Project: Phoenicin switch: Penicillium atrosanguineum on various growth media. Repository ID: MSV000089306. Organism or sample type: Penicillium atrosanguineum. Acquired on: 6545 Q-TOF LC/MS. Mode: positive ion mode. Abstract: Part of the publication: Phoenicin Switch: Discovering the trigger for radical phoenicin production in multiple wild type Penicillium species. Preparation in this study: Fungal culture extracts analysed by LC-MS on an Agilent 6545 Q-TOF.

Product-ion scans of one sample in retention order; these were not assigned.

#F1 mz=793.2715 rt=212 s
192.064[100]
353.111[13]
422.181[26]

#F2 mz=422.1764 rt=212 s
176.092[1]
192.064[25]
219.148[1]
247.143[3]
353.111[14]
354.118[2]
422.182[100]

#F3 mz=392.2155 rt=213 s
150.058[6]
173.128[8]
192.105[100]
199.181[4]
201.123[16]
227.177[5]
293.153[20]
374.212[7]
392.220[25]

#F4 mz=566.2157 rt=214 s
187.085[5]
199.086[100]
228.076[26]
426.156[21]

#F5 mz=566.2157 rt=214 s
171.091[79]
199.086[100]
200.089[5]
228.076[24]
240.076[7]

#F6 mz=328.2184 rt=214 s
70.065[100]
75.026[20]
127.086[96]
128.069[10]
141.051[6]
150.090[4]
155.081[50]
174.146[9]
183.110[4]
229.151[5]
241.154[4]
271.204[10]

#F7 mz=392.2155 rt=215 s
104.052[6]
150.058[6]
173.129[12]
192.105[100]
201.123[14]
293.152[22]
374.208[9]
392.220[19]

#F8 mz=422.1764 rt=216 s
191.056[2]
192.064[30]
219.149[1]
247.145[2]
352.106[2]
353.112[14]
354.120[3]
422.181[100]

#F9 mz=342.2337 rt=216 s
70.065[26]
86.095[5]
141.102[16]
169.097[64]
174.148[21]
183.149[5]
229.153[7]
271.201[100]
282.182[8]
306.142[10]

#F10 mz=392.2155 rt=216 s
173.129[10]
192.105[100]
199.179[5]
201.123[16]
227.174[6]
261.159[5]
293.153[19]
374.211[8]

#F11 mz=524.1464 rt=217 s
449.123[100]
506.143[52]
524.150[20]

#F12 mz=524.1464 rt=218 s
250.104[9]
449.122[100]
506.143[42]
524.152[12]
